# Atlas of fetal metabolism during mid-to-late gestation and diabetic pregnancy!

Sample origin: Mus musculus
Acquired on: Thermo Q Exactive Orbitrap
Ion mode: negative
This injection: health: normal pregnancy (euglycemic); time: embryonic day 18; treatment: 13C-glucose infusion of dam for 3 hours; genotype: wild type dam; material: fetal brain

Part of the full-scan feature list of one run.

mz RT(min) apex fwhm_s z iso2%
246.097 6.55 2.5e4 16 - -
268.929 6.55 2.4e4 16 - -
449.102 6.55 2.2e4 16 - -
192.987 6.55 2.2e4 12 - -
288.955 6.55 1.9e4 16 - -
283.028 6.55 1.8e4 22 - -
92.926 6.60 1.4e5 19 - -
94.923 6.60 1.0e5 22 - -
304.014 6.60 7.2e4 22 - -
239.113 6.60 7.0e4 19 - -
132.866 6.60 7.0e4 38 - -
196.063 6.60 6.6e4 22 - -
227.034 6.60 6.2e4 26 - -
342.072 6.60 4.4e4 16 - -
96.979 6.60 4.3e4 13 - -
190.049 6.60 4.2e4 19 - -
150.885 6.60 4.0e4 13 - -
165.032 6.60 4.0e4 26 - -
96.958 6.60 4.0e4 13 - -
152.882 6.60 3.3e4 13 - -
96.965 6.60 3.1e4 12 - -
96.971 6.60 2.8e4 16 - -
174.976 6.60 2.6e4 19 - -
188.066 6.60 2.5e4 22 - -
96.920 6.60 2.5e4 16 - -
74.960 6.60 2.5e4 16 - -
229.031 6.60 2.0e4 13 - -
572.076 6.65 8.2e4 22 - -
201.800 6.65 6.4e4 16 - -
227.032 6.65 6.1e4 32 - -
327.085 6.65 5.5e4 26 - -
306.011 6.65 5.3e4 19 - -
134.863 6.65 4.8e4 35 - -
369.083 6.65 2.7e4 13 - -
248.977 6.65 2.6e4 19 - -
180.989 6.65 2.6e4 16 - -
193.814 6.65 2.3e4 16 - -
210.930 6.71 1.6e5 22 - -
326.063 6.71 1.6e5 16 - -
348.085 6.71 1.3e5 19 - -
262.994 6.71 1.2e5 19 - -
260.997 6.71 1.0e5 19 - -
226.958 6.71 6.1e4 29 - -
418.110 6.71 5.7e4 16 - -
286.910 6.71 5.5e4 19 - -
285.044 6.71 5.2e4 16 - -
132.065 6.71 4.6e4 26 - -
280.102 6.71 4.5e4 16 - -
363.020 6.71 4.0e4 13 - -
325.093 6.71 3.5e4 16 - -
269.014 6.71 3.4e4 26 - -
72.991 6.71 2.5e4 92 - -
250.092 6.71 2.5e4 16 - -
289.068 6.71 2.0e4 16 - -
185.011 6.76 2.0e5 19 - -
344.073 6.76 1.9e5 16 - -
225.064 6.76 1.9e5 16 - -
187.090 6.76 1.9e5 23 - -
381.029 6.76 1.7e5 29 1 -
247.039 6.76 1.3e5 19 - -
244.021 6.76 1.2e5 22 - -
366.055 6.76 1.2e5 16 - -
305.043 6.76 1.1e5 38 - -
178.005 6.76 9.9e4 13 - -
220.057 6.76 9.8e4 19 - -
245.006 6.76 8.7e4 32 - -
500.123 6.76 7.0e4 13 - -
131.044 6.76 6.9e4 19 - -
346.070 6.76 6.8e4 16 - -
371.134 6.76 6.5e4 16 - -
214.994 6.76 6.2e4 22 - -
381.082 6.76 5.0e4 19 - -
246.018 6.76 4.9e4 19 - -
519.183 6.76 4.7e4 13 - -
373.097 6.76 4.5e4 16 - -
222.064 6.76 4.4e4 16 - -
300.000 6.76 4.3e4 13 - -
243.922 6.76 3.9e4 13 - -
321.046 6.76 3.8e4 19 - -
222.054 6.76 2.9e4 13 - -
139.005 6.76 2.9e4 16 - -
228.980 6.76 2.7e4 22 - -
379.014 6.76 2.6e4 25 - -
208.045 6.76 2.5e4 25 - -
288.907 6.76 1.9e4 16 - -
195.009 6.82 2.0e5 13 - -
259.090 6.82 1.9e5 13 - -
276.093 6.82 1.7e5 13 - -
300.118 6.82 1.4e5 23 - -
256.048 6.82 1.4e5 29 - -
288.119 6.82 1.3e5 19 1 -
74.023 6.82 1.3e5 23 - -
72.007 6.82 1.3e5 23 - -
308.114 6.82 1.0e5 16 - -
144.005 6.82 1.0e5 23 - -
195.039 6.82 9.4e4 13 - -
114.029 6.82 8.9e4 16 - -
377.128 6.82 7.7e4 16 - -
210.032 6.82 7.3e4 26 - -
158.042 6.82 7.1e4 26 - -
384.117 6.82 7.0e4 16 - -
377.000 6.82 6.9e4 16 - -
274.176 6.82 6.6e4 19 - -
166.042 6.82 6.6e4 47 - -
368.122 6.82 5.9e4 13 - -
247.049 6.82 5.8e4 16 - -
306.148 6.82 5.7e4 13 - -
319.002 6.82 5.7e4 13 - -
209.065 6.82 5.6e4 16 - -
292.015 6.82 5.5e4 13 - -
97.003 6.82 5.4e4 13 - -
320.999 6.82 5.1e4 16 - -
344.108 6.82 4.8e4 16 - -
88.002 6.82 4.6e4 103 - -
228.063 6.82 4.6e4 16 - -
298.113 6.82 4.4e4 19 - -
190.990 6.82 4.3e4 102 - -
171.076 6.82 4.3e4 26 - -
216.049 6.82 4.2e4 19 - -
184.080 6.82 4.0e4 19 - -
293.996 6.82 3.9e4 29 - -
179.017 6.82 3.7e4 13 - -
247.003 6.82 3.6e4 29 - -
203.102 6.82 3.3e4 23 - -
174.007 6.82 3.0e4 13 - -
398.096 6.82 2.9e4 13 - -
245.094 6.82 2.9e4 13 - -
355.103 6.82 2.9e4 23 - -
398.055 6.82 2.6e4 19 - -
187.071 6.82 2.5e4 19 - -
158.029 6.82 2.4e4 13 - -
115.002 6.87 1.9e5 29 - -
401.055 6.87 1.9e5 26 1 -
431.102 6.87 1.7e5 16 - -
299.023 6.87 1.5e5 19 - -
391.107 6.87 1.4e5 16 - -
201.069 6.87 1.4e5 19 - -
322.093 6.87 1.3e5 19 - -
198.059 6.87 1.2e5 19 - -
399.093 6.87 1.1e5 19 - -
146.044 6.87 8.9e4 19 - -
449.112 6.87 8.8e4 16 - -
405.086 6.87 6.8e4 16 - -
328.123 6.87 6.5e4 13 - -
405.123 6.87 6.4e4 16 - -
177.039 6.87 6.1e4 19 - -
134.044 6.87 5.7e4 19 - -
302.071 6.87 5.5e4 16 - -
130.013 6.87 5.3e4 38 - -
119.046 6.87 4.4e4 16 - -
386.092 6.87 4.3e4 16 - -
429.086 6.87 4.0e4 13 - -
118.057 6.87 4.0e4 13 - -
278.062 6.87 3.7e4 13 - -
367.072 6.87 3.7e4 16 - -
375.112 6.87 3.6e4 13 - -
199.063 6.87 3.5e4 13 - -
118.040 6.87 3.3e4 19 - -
395.061 6.87 3.1e4 13 - -
337.040 6.87 2.5e4 16 - -
401.092 6.87 2.4e4 16 - -
79.955 6.92 1.8e5 16 - -
521.030 6.92 1.7e5 12 - -
149.044 6.92 1.3e5 22 - -
309.092 6.92 1.2e5 16 - -
195.080 6.92 1.1e5 13 - -
443.119 6.92 1.0e5 19 - -
297.971 6.92 9.8e4 13 - -
231.097 6.92 9.5e4 25 - -
118.063 6.92 8.7e4 23 - -
396.016 6.92 8.0e4 18 - -
272.998 6.92 7.8e4 9 - -
357.066 6.92 7.3e4 44 - -
286.976 6.92 7.1e4 18 - -
585.121 6.92 6.8e4 18 - -
381.070 6.92 5.5e4 25 - -
366.119 6.92 4.9e4 13 - -
382.061 6.92 3.5e4 26 - -
143.033 6.92 3.3e4 309 - -
173.044 6.92 3.0e4 29 - -
347.023 6.92 2.4e4 13 - -
306.085 6.97 2.0e5 15 - -
314.017 6.97 1.7e5 15 - -
123.984 6.97 1.6e5 24 - -
334.079 6.97 9.0e4 15 - -
369.065 6.97 6.7e4 25 - -
320.064 7.03 1.5e5 18 - -
254.032 7.03 1.1e5 30 - -
811.584 7.08 8.0e4 12 - -
182.990 7.08 6.5e4 135 - -
756.151 7.13 1.6e5 12 - -
304.069 7.13 1.6e5 21 - -
106.979 7.13 1.4e5 12 - -
248.914 7.13 1.2e5 15 - -
81.951 7.13 1.1e5 27 - -
249.038 7.13 9.8e4 18 - -
881.161 7.13 8.5e4 12 - -
207.988 7.13 8.3e4 18 - -
242.078 7.13 7.5e4 15 - -
253.020 7.13 6.1e4 12 - -
91.242 7.13 4.3e4 46 - -
167.995 7.17 1.9e5 21 - -
90.044 7.17 1.8e5 21 - -
880.144 7.17 1.5e5 15 - -
226.047 7.17 1.2e5 21 - -
125.986 7.17 1.1e5 21 - -
253.012 7.17 9.3e4 15 - -
168.041 7.17 8.8e4 30 - -
149.985 7.17 8.2e4 24 - -
128.000 7.17 6.7e4 18 - -
596.081 7.22 1.9e5 18 - -
632.113 7.22 1.5e5 15 - -
334.043 7.22 1.3e5 34 - -
637.191 7.22 1.2e5 12 - -
131.033 7.22 1.1e5 46 - -
363.072 7.22 1.1e5 15 - -
93.971 7.22 9.4e4 15 - -
128.006 7.22 9.3e4 27 - -
912.125 7.22 7.1e4 18 - -
152.994 7.22 5.8e4 36 - -
460.107 7.22 4.9e4 24 - -
761.186 7.27 2.0e5 15 - -
145.040 7.27 1.8e5 9 - -
238.019 7.27 1.4e5 33 - -
886.199 7.27 1.3e5 12 - -
88.048 7.27 1.3e5 28 - -
299.100 7.27 1.1e5 27 - -
236.003 7.27 1.1e5 37 - -
550.065 7.27 1.0e5 18 - -
88.017 7.27 9.2e4 21 - -
294.027 7.27 9.1e4 27 - -
299.980 7.27 8.4e4 15 - -
341.070 7.27 7.0e4 33 - -
278.032 7.27 6.4e4 36 - -
73.567 7.27 4.1e4 21 - -
130.077 7.32 2.0e5 21 - -
277.057 7.32 1.9e5 21 - -
556.120 7.32 1.7e5 15 - -
425.052 7.32 1.7e5 18 - -
113.023 7.32 1.5e5 33 - -
402.162 7.32 1.4e5 18 - -
321.103 7.32 1.4e5 15 - -
681.134 7.32 1.2e5 12 - -
88.061 7.32 1.1e5 18 - -
382.060 7.32 1.0e5 27 - -
130.013 7.32 9.6e4 19 - -
88.028 7.32 9.0e4 24 - -
278.997 7.32 8.6e4 39 - -
130.100 7.32 8.0e4 19 - -
767.241 7.32 7.9e4 18 - -
89.036 7.32 6.4e4 18 - -
727.150 7.32 5.5e4 21 - -
562.175 7.37 1.7e5 19 - -
432.125 7.37 1.5e5 15 - -
304.077 7.37 1.4e5 22 - -
407.198 7.37 1.2e5 15 - -
477.122 7.37 1.1e5 15 - -
322.087 7.37 1.1e5 9 - -
341.148 7.37 1.0e5 22 - -
123.900 7.37 8.4e4 18 - -
201.019 7.37 7.3e4 28 - -
300.055 7.37 7.0e4 15 - -
109.039 7.37 6.6e4 12 - -
78.957 7.37 5.4e4 33 - -
152.042 7.42 1.9e5 22 - -
337.087 7.42 1.9e5 27 - -
71.012 7.42 1.6e5 27 - -
88.030 7.42 1.6e5 18 - -
130.045 7.42 1.5e5 25 - -
349.064 7.42 1.4e5 19 - -
319.076 7.42 1.2e5 22 - -
125.034 7.42 1.2e5 22 - -
808.167 7.42 1.1e5 16 - -
292.057 7.42 9.7e4 22 - -
83.012 7.42 9.4e4 45 - -
125.016 7.42 8.3e4 22 - -
310.124 7.42 8.2e4 18 - -
322.020 7.42 7.6e4 25 - -
146.083 7.42 4.9e4 19 - -
150.077 7.48 1.7e5 22 - -
145.084 7.48 1.2e5 13 - -
73.568 7.48 1.1e5 19 - -
145.072 7.48 1.1e5 19 - -
121.039 7.48 1.1e5 36 - -
228.079 7.48 7.8e4 25 - -
249.053 7.48 6.1e4 19 - -
311.060 7.48 5.1e4 22 - -
662.068 7.48 4.0e4 13 - -
175.004 7.53 1.5e5 33 - -
145.049 7.53 1.5e5 22 - -
167.042 7.53 1.4e5 22 - -
302.098 7.53 1.0e5 28 - -
188.102 7.53 8.8e4 25 - -
163.059 7.53 4.5e4 18 - -
365.133 7.58 1.6e5 25 - -
471.102 7.58 1.2e5 19 - -
378.070 7.58 7.8e4 39 - -
219.069 7.58 7.8e4 18 - -
413.154 7.58 6.4e4 30 - -
153.034 7.63 1.7e5 18 - -
218.065 7.63 1.6e5 18 - -
306.217 7.63 8.7e4 21 - -
453.071 7.63 7.5e4 12 - -
321.129 7.63 6.7e4 22 - -
653.137 7.63 6.4e4 12 - -
183.028 7.63 5.7e4 45 - -
221.075 7.63 5.6e4 21 - -
129.539 7.63 5.3e4 12 - -
291.075 7.63 3.4e4 18 - -
394.097 7.63 3.0e4 12 - -
264.107 7.68 1.8e5 21 - -
272.087 7.68 1.7e5 24 - -
339.061 7.68 1.2e5 18 - -
481.098 7.68 1.2e5 15 - -
254.696 7.68 1.1e5 18 - -
393.046 7.68 9.9e4 18 - -
253.001 7.68 9.6e4 36 - -
306.020 7.68 9.4e4 24 - -
145.049 7.68 7.5e4 30 - -
182.990 7.68 6.3e4 178 - -
220.072 7.68 5.9e4 12 - -
143.044 7.68 5.1e4 21 - -
184.060 7.68 5.0e4 42 - -
135.539 7.68 5.0e4 30 - -
197.054 7.68 4.8e4 30 - -
151.061 7.73 1.9e5 12 - -
324.083 7.73 1.8e5 18 1 -
328.057 7.73 1.5e5 18 - -
444.169 7.73 1.5e5 18 - -
328.126 7.73 1.3e5 15 - -
313.127 7.73 1.3e5 18 - -
353.070 7.73 1.1e5 21 - -
310.087 7.73 8.5e4 21 - -
263.008 7.73 7.9e4 24 - -
310.077 7.73 6.9e4 18 - -
76.519 7.73 6.8e4 21 - -
358.089 7.73 6.1e4 18 - -
276.109 7.73 6.0e4 24 - -
153.531 7.73 5.8e4 21 - -
498.100 7.73 5.6e4 12 - -
157.049 7.73 5.5e4 95 - -
305.043 7.73 4.5e4 18 - -
130.999 7.73 3.7e4 12 - -
323.071 7.73 2.9e4 15 - -
148.044 7.78 1.4e5 15 - -
225.098 7.78 1.3e5 21 - -
191.065 7.78 1.2e5 15 - -
145.996 7.78 1.2e5 30 - -
306.012 7.78 1.1e5 30 - -
146.032 7.78 9.3e4 21 - -
99.043 7.78 9.0e4 24 - -
214.082 7.78 7.4e4 21 - -
704.195 7.78 7.2e4 15 - -
289.069 7.78 6.8e4 21 - -
166.016 7.78 6.0e4 21 - -
204.050 7.78 5.8e4 18 - -
192.068 7.78 5.7e4 15 - -
295.092 7.78 4.9e4 15 - -
306.103 7.78 4.8e4 15 - -
185.055 7.78 3.9e4 18 - -
357.132 7.78 3.8e4 21 - -
105.064 7.83 1.9e5 15 - -
361.099 7.83 1.7e5 18 1 -
320.060 7.83 1.2e5 18 - -
148.056 7.83 8.5e4 18 - -
429.102 7.83 7.9e4 12 - -
363.106 7.83 6.6e4 15 - -
140.010 7.83 5.7e4 12 - -
148.003 7.83 5.6e4 15 - -
236.029 7.83 5.4e4 18 - -
315.079 7.83 5.3e4 18 - -
316.082 7.83 5.3e4 18 - -
321.064 7.83 5.2e4 12 - -
96.992 7.83 5.0e4 24 - -
217.057 7.83 4.7e4 15 - -
173.055 7.83 4.6e4 15 - -
296.107 7.83 4.4e4 12 - -
96.942 7.83 4.4e4 21 - -
612.167 7.83 4.1e4 15 - -
383.081 7.83 3.9e4 15 - -
672.205 7.83 3.4e4 15 - -
145.998 7.88 1.7e5 21 - -
146.035 7.88 1.6e5 15 - -
96.957 7.88 1.4e5 21 - -
244.068 7.88 1.3e5 18 - -
244.017 7.88 1.3e5 12 - -
146.069 7.88 1.2e5 15 - -
244.159 7.88 9.4e4 21 - -
247.092 7.88 9.1e4 18 - -
544.164 7.88 7.4e4 24 - -
258.037 7.88 7.2e4 15 - -
294.101 7.88 6.8e4 12 - -
170.033 7.88 6.8e4 24 - -
295.104 7.88 6.5e4 12 - -
242.078 7.88 6.4e4 18 - -
214.130 7.88 6.1e4 12 - -
317.086 7.88 5.4e4 18 - -
479.172 7.88 5.1e4 12 - -
96.962 7.88 4.4e4 21 - -
107.044 7.88 4.3e4 15 - -
